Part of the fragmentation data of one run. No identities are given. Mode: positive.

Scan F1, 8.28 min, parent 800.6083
major (10-100%) at m/z 104.0741 184.0503 800.6076.
minor (0-10%) at m/z 86.0628 105.0783 132.0729 133.0758 178.0836 185.0529 472.3609 797.6301 798.6379.

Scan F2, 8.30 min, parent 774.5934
major (10-100%) at m/z 184.0505 774.5900.
minor (0-10%) at m/z 104.0748 132.0726 185.0537.

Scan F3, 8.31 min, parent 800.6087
major (10-100%) at m/z 104.0742 184.0506 800.6086.
minor (0-10%) at m/z 86.0617 105.0788 124.9684 132.0725 178.0845 185.0543 472.3588 797.6288 798.6055.

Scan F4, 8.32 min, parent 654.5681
major (10-100%) at m/z 84.9932 339.2420 654.5674.
minor (0-10%) at m/z 81.0338 95.0533 109.0691 121.0725 123.0863 135.0884 144.0752 163.0873 219.1902 237.2024 239.2190 255.1442 257.2332 269.1545 283.1735 297.1889 325.1982 339.1845 340.2470 341.1962 355.1754 356.1814 398.3171 399.3245 652.5451.

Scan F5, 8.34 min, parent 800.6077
major (10-100%) at m/z 104.0745 184.0506 800.6077.
minor (0-10%) at m/z 105.0775 124.9721 132.0727 178.0847 185.0538 472.3554 741.4581 797.6271 798.6146.

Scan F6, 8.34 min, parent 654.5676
major (10-100%) at m/z 84.9929 339.2413 654.5677.
minor (0-10%) at m/z 95.0508 97.0674 121.0687 135.0887 144.0735 163.0501 219.1904 237.2026 238.2064 239.2189 257.2332 269.1589 283.1745 297.1902 311.2050 325.2080 339.1828 340.2470 341.2172 343.2112 355.1763 357.1957 371.1785 398.3203 652.5521.

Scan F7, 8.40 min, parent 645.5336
major (10-100%) at m/z 262.2369 264.2529 265.2569 280.2495 341.1969 500.4782 501.4790 502.4959 503.4963 518.4905 519.4945 520.5074 521.5086 522.5207 523.5237 642.4237 642.9272 643.4348.
minor (0-10%) at m/z 95.0516 109.0691 126.0018 135.0885 256.2476 325.2001 342.2038 357.1934 504.5051 627.5262.

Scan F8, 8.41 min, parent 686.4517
major (10-100%) at m/z 339.1811 340.1854 341.1972 367.3087 368.3134 683.6027 684.6035 686.4536.
minor (0-10%) at m/z 159.0530 287.2324 340.2419 342.2081 343.2111 355.1753 357.1946 358.1930 368.2823 370.1948 371.2015 372.2173 373.1947 373.2204 387.2068 544.3741 682.6128 683.4402 684.4272 684.4844.

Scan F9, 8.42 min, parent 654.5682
major (10-100%) at m/z 84.9924 339.2421 654.5671.
minor (0-10%) at m/z 85.9958 109.0687 121.0712 144.0750 157.0246 219.1943 237.2029 239.2174 255.1438 257.2290 258.2353 269.1594 283.1768 311.2101 338.1669 339.1820 340.1870 340.2449 341.1984 343.2134 355.1796 371.1729 398.3183 399.3208 652.5526.

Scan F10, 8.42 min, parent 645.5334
major (10-100%) at m/z 262.2368 264.2513 265.2569 280.2474 500.4771 502.4947 503.4989 518.4897 520.5054 521.5072 522.5208 523.5237 642.4248 642.9261 643.4308.
minor (0-10%) at m/z 135.0878 256.2452 281.2502 325.2049 339.1786 341.1977 343.2126 357.1933 501.4801 504.4991 519.4936 627.5221 643.9335.

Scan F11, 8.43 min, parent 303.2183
major (10-100%) at m/z 93.0359 95.0512 105.0373 107.0538 109.0331 109.0693 119.0558 121.0718 131.0555 133.0731 135.0506 135.0874 143.0590 145.0744 147.0896 149.0699 157.0748 159.0910 161.0711 161.1053 163.0873 169.0784 173.1090 175.0871 185.1102 227.1610 285.2092 303.2162.

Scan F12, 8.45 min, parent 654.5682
major (10-100%) at m/z 84.9925 339.2421 654.5673.
minor (0-10%) at m/z 85.0650 123.0871 135.0886 144.0743 149.1057 219.1905 237.2054 238.2082 239.2175 255.1454 257.2338 275.2424 283.1716 311.2035 325.1994 339.1810 340.2456 341.1994 343.2145 355.1761 357.1937 371.1701 398.3146 620.9153 652.5541.

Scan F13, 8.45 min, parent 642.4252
major (10-100%) at m/z 264.2531 324.1921 355.1768 500.4758 502.4943 516.4756 518.4883 520.5050 639.4052 642.4241.
minor (0-10%) at m/z 260.2228 262.2355 280.2480 325.1999 326.2094 339.1830 341.1960 357.1931 498.4662 499.4656 501.4835 503.4978 517.4814 519.4927 521.5093 522.5204 640.4038 640.5578.

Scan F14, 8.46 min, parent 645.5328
major (10-100%) at m/z 264.2525 280.2477 500.4792 502.4944 503.4958 518.4872 520.5046 521.5113 522.5187 642.4255 642.9254 643.4341.
minor (0-10%) at m/z 95.0524 262.2358 265.2541 281.2519 327.2148 341.1956 343.2149 357.1951 499.4662 501.4873 517.4789 519.4926 523.5208.

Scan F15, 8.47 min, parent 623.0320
major (10-100%) at m/z 393.9622 413.9706 415.9637 455.9813 475.9917 477.9846 540.0040 541.0071 558.0148 620.4110 620.9126 621.4131 623.0319.
minor (0-10%) at m/z 269.9212 289.9286 290.9150 331.9439 351.9485 373.9572 457.9803 478.9816 559.0200.

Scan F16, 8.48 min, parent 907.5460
major (10-100%) at m/z 907.5461.
minor (0-10%) at m/z 120.9382 135.0891 184.0528 207.9793 313.2607 383.3498 390.0215 423.2260 489.2441 538.5175 539.5192 651.3002 652.3022 653.3014 659.3643 660.3695 661.3688 745.4899 746.4830 767.4783 768.4727 851.5594 852.5627 904.5933 904.6995 904.7603 905.6636.

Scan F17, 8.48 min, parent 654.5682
major (10-100%) at m/z 84.9927 339.2409 654.5674.
minor (0-10%) at m/z 95.0509 109.0677 123.0890 139.0819 144.0743 149.1065 219.1913 237.2029 239.2192 240.2208 255.1418 257.2298 269.1595 311.2065 312.2118 338.1741 339.1809 340.2460 341.1980 341.2464 355.1781 398.3171 620.3998 620.9155 652.5503.

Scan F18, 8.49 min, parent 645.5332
major (10-100%) at m/z 262.2375 264.2531 265.2541 280.2489 499.4641 500.4792 501.4822 502.4944 503.4978 517.4770 518.4889 519.4951 520.5052 521.5087 522.5204 523.5258 642.4267 643.4326.
minor (0-10%) at m/z 109.0689 121.0699 256.2479 261.2238 263.2416 281.2507 339.1828 341.2016 504.5023 642.9212.

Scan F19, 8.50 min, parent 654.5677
major (10-100%) at m/z 84.9928 339.2422 654.5673.
minor (0-10%) at m/z 83.0498 95.0520 109.0671 121.0715 123.0869 125.0652 135.0895 144.0751 219.1921 237.2024 239.2181 255.1442 257.2310 269.1585 283.1779 311.2078 339.1887 340.2463 341.1996 355.1809 369.1954 371.2081 398.3203 652.5045 652.5560.

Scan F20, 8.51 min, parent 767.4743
major (10-100%) at m/z 184.0507 491.2585 517.2745 767.4739.
minor (0-10%) at m/z 185.0526 333.2318 492.2594 518.2770 709.5131 765.5187.

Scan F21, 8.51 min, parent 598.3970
major (10-100%) at m/z 598.3986.
minor (0-10%) at m/z 83.0508 85.0277 89.0240 107.0529 121.0735 133.0712 137.1055 145.0734 147.0906 157.0797 173.1077 187.0954 197.1086 254.1874 264.2549 265.1745 271.1919 297.1872 325.2043 339.2165 341.1991 357.0524 583.4099 595.4330 596.4352 596.4855 596.6012.

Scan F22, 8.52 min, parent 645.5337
major (10-100%) at m/z 262.2365 264.2525 265.2572 280.2498 499.4673 500.4760 501.4814 502.4952 503.4974 517.4794 518.4906 519.4933 520.5046 521.5092 522.5200 523.5267 642.4294 643.4321.
minor (0-10%) at m/z 95.0516 97.0677 121.0708 256.2447 263.2416 281.2508 341.1976 357.1924 504.5027 627.5140.

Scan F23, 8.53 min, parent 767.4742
major (10-100%) at m/z 184.0503 491.2571 517.2723 767.4735.
minor (0-10%) at m/z 185.0545 492.2640 518.2756.

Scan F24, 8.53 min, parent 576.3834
major (10-100%) at m/z 576.3836.
minor (0-10%) at m/z 89.0240 119.0540 121.0709 133.0702 135.0866 143.0580 145.0727 147.0912 163.0860 165.0998 166.0676 171.0942 177.0935 211.1237 217.1447 227.1592 229.1833 235.1880 268.2971 308.1945 309.2233 327.2169 339.1887 465.0080 574.3551 574.3978 574.4592.

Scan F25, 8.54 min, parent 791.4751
major (10-100%) at m/z 184.0501 791.4741.
minor (0-10%) at m/z 86.0606 104.0730 515.2589 517.2736 731.5046 732.5023 772.5796 773.5798 788.6083 789.5234.

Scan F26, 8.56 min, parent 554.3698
major (10-100%) at m/z 554.3693.
minor (0-10%) at m/z 95.0518 109.0707 119.0569 121.0724 173.1112 177.0900 201.1421 223.0470 327.2215 504.3528 551.3229 551.3637 551.6322 552.3182 552.3878 552.6042.

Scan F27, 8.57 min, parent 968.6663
major (10-100%) at m/z 544.3605 545.3658 562.3729 968.6673.
minor (0-10%) at m/z 104.0737 132.0740 184.0475 314.0887 520.5139 546.3701 547.3723 563.3732 669.3431 800.6074 801.6201 965.6812 966.6091.

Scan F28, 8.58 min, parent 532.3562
major (10-100%) at m/z 532.3571.
minor (0-10%) at m/z 89.0264 91.0198 109.0658 133.0733 144.0488 159.0921 177.0927 177.1399 184.8686 207.1480 226.9254 235.0738 235.1093 255.1527 262.2346 275.1120 280.2553 375.1923 421.2301 428.3533 463.2497 495.0791 513.3585 529.2059 529.3733 530.2282.

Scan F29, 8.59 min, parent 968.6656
major (10-100%) at m/z 544.3611 545.3651 562.3729 968.6650.
minor (0-10%) at m/z 104.0743 132.0745 184.0515 283.0080 309.2117 314.0899 315.0896 503.4868 546.3663 563.3708 569.4026 661.2166 669.3273 800.5929 801.6142 965.6443 966.6122 966.6924.

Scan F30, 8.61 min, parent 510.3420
major (10-100%) at m/z 508.5807 510.3410.
minor (0-10%) at m/z 83.0492 89.0248 256.2461 283.2496 443.8122 501.0809 507.0739 507.3396 507.4532 508.3897.

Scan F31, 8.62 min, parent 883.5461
major (10-100%) at m/z 184.0505 321.3026 701.6127 883.5431.
minor (0-10%) at m/z 85.0666 104.0742 207.9777 322.3089 336.3185 359.2848 375.2787 433.3245 482.3606 500.4787 510.3892 513.2971 518.4913 519.4930 520.5099 531.3066 631.3371 632.3284 657.5867 683.5963 697.6125 702.6176 823.5338 881.7084.

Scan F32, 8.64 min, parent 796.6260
major (10-100%) at m/z 104.0740 132.0730 184.0505.
minor (0-10%) at m/z 185.0533 793.4908 794.4982 796.6241.

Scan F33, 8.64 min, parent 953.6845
major (10-100%) at m/z 953.6812.
minor (0-10%) at m/z 161.1077 184.0509 207.9773 213.1066 222.0965 283.0027 321.1709 329.1527 339.1329 341.1978 438.1930 500.4704 515.2662 517.2755 518.4854 519.4812 520.5031 544.3440 617.4770 625.4123 763.5148 811.5941 818.5978 950.6375 951.5609 951.6402 951.7377.

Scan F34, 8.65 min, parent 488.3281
major (10-100%) at m/z 488.3265.
minor (0-10%) at m/z 109.0699 184.8694 202.1494 245.1467 264.2504 284.7991 485.4736 486.4705.

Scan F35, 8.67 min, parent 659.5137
major (10-100%) at m/z 262.2372 263.2411 296.2442 498.4597 516.4739 517.4778 534.4846 535.4910 536.4949 656.5751 657.4316.
minor (0-10%) at m/z 84.9916 245.2088 274.2392 278.2325 280.2485 292.2513 297.2477 341.1980 342.2025 350.2949 355.1772 357.1931 486.4630 499.4637 518.4771 641.4969 657.5732.

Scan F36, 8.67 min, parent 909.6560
major (10-100%) at m/z 909.6564.
minor (0-10%) at m/z 104.0737 184.0518 207.9748 257.2098 274.2419 275.2175 343.1818 390.0215 473.2907 474.3026 510.3903 518.4891 527.3900 554.4941 572.5048 709.5167 727.5983 851.5555 852.5768 892.5996 893.6428 906.7573 907.3450 907.5410 907.6664 907.7093 907.7772.

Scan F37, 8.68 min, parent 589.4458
major (10-100%) at m/z 105.0378 133.0764 185.1076 187.0890 195.0915 197.0732 213.1054 231.1180 297.1706 298.1710 315.1832 333.1956 587.2295 587.4468 587.5458.
minor (0-10%) at m/z 141.0646 147.0529 147.0907 149.0674 161.1096 169.0735 198.0789 201.1457 251.1628 273.2057 316.1855 586.4240 589.4528.

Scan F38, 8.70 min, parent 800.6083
major (10-100%) at m/z 104.0741 184.0503 800.6074.
minor (0-10%) at m/z 86.0611 105.0784 132.0729 178.0831 185.0535 472.3617 544.3618 797.6246 798.6333.

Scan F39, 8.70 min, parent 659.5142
major (10-100%) at m/z 262.2368 263.2387 296.2450 369.1927 516.4751 517.4781 534.4851 535.4891 656.5725 657.4346.
minor (0-10%) at m/z 245.2080 278.2324 292.2489 297.2467 323.1869 327.2202 339.1793 341.1961 350.2963 355.1755 356.1839 357.1927 429.2177 486.4626 498.4639 518.4832 536.4927 597.4124.

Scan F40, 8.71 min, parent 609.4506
major (10-100%) at m/z 84.9918 107.0534 109.0717 121.0715 133.0712 135.0892 147.0907 151.1203 159.0940 161.1095 175.1227 183.0914 187.1268 213.1418 217.1366 241.1724 247.1190 285.1700 285.2068 307.2109 323.1878 326.2081 333.2294 355.1755 555.4024 588.4260 607.4504 609.4496.

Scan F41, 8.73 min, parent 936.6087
major (10-100%) at m/z 936.6086.
minor (0-10%) at m/z 341.2057 473.2908 518.4880 566.5487 567.5626 681.5855 765.5054 767.4716 793.4831 794.4941 879.5879 933.5703 934.7621.

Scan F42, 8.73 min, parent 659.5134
major (10-100%) at m/z 262.2367 263.2410 296.2451 516.4748 517.4780 534.4860 535.4901 656.5742 657.4319.
minor (0-10%) at m/z 126.0018 245.2065 278.2316 292.2507 297.2511 323.1868 325.1996 339.1822 341.1966 350.2954 355.1748 369.1987 429.2250 486.4627 487.4676 488.4689 498.4635 518.4805 536.4877.

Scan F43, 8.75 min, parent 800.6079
major (10-100%) at m/z 104.0743 184.0504 800.6078.
minor (0-10%) at m/z 86.0604 105.0781 124.9690 132.0729 178.0829 185.0526 413.2570 472.3635 544.3610 797.6296 798.6375.

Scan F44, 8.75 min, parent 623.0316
major (10-100%) at m/z 331.9406 393.9628 413.9697 455.9819 475.9894 477.9840 540.0035 541.0059 558.0135 623.0323.
minor (0-10%) at m/z 125.9618 289.9288 290.9160 291.9249 351.9490 353.9460 415.9663 457.9795.

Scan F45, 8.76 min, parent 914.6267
major (10-100%) at m/z 104.0738 179.1540 184.0511 257.2100 258.2139 274.2364 275.2277 280.2494 292.2510 376.3105 394.3234 395.3261 493.2704 510.3887 536.4781 554.4909 555.4932 572.4991 573.4977 579.2693 639.2811 734.5590 885.5526 896.6062 910.7154 911.5593 911.7189 912.7191.

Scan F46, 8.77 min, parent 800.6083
major (10-100%) at m/z 104.0742 184.0502 800.6080.
minor (0-10%) at m/z 86.0615 105.0780 132.0727 178.0844 185.0539 472.3578 544.3610 797.6286 798.6234.

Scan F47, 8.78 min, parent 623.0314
major (10-100%) at m/z 393.9630 413.9717 415.9648 455.9817 475.9881 477.9851 540.0033 558.0155 623.0327.
minor (0-10%) at m/z 289.9293 331.9430 351.9482 373.9543 395.9580 457.9764 478.9881 541.0068.

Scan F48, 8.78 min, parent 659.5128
major (10-100%) at m/z 262.2371 263.2396 296.2453 516.4739 517.4769 534.4843 535.4896 656.5706 657.4221.
minor (0-10%) at m/z 94.0308 245.2066 274.2440 278.2310 280.2516 292.2455 297.2461 325.2015 339.1778 341.2034 350.2954 357.1930 486.4612 487.4715 498.4605 518.4828 536.4921 642.5078 657.5568.

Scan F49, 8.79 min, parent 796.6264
major (10-100%) at m/z 104.0742 184.0505.
minor (0-10%) at m/z 132.0732 185.0538 793.4923 796.6249.

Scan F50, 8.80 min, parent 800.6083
major (10-100%) at m/z 104.0746 184.0503 800.6080.
minor (0-10%) at m/z 86.0610 105.0771 132.0733 178.0839 185.0541 472.3608 544.3595 797.6252 798.6377.

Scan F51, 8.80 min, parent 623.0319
major (10-100%) at m/z 393.9638 413.9717 415.9657 455.9827 475.9898 477.9848 540.0032 558.0149 623.0317.
minor (0-10%) at m/z 269.9213 289.9274 331.9431 351.9503 395.9590 457.9805 541.0061 559.0190.

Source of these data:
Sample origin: Sarcophyton trocheliophorum
Instrument: maXis
Study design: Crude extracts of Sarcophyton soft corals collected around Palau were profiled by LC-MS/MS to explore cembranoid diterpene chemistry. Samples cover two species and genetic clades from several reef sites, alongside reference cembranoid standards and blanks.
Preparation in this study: Dried coral extracted with dichloromethane-methanol (1:1); reverse phase C18 LC, ESI positive, maXis QTOF; technical replicates and duplicate injections; internal standard added.
Material: soft coral crude extract
Method: C18 reverse phase, ESI positive, maXis
Setting: Turtle Cove
Latitude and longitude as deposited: 7.08 N, 134.26 E
Extract: dichloromethane-methanol (1:1)
Data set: Sarcophyton coral samples from Palau
Keywords: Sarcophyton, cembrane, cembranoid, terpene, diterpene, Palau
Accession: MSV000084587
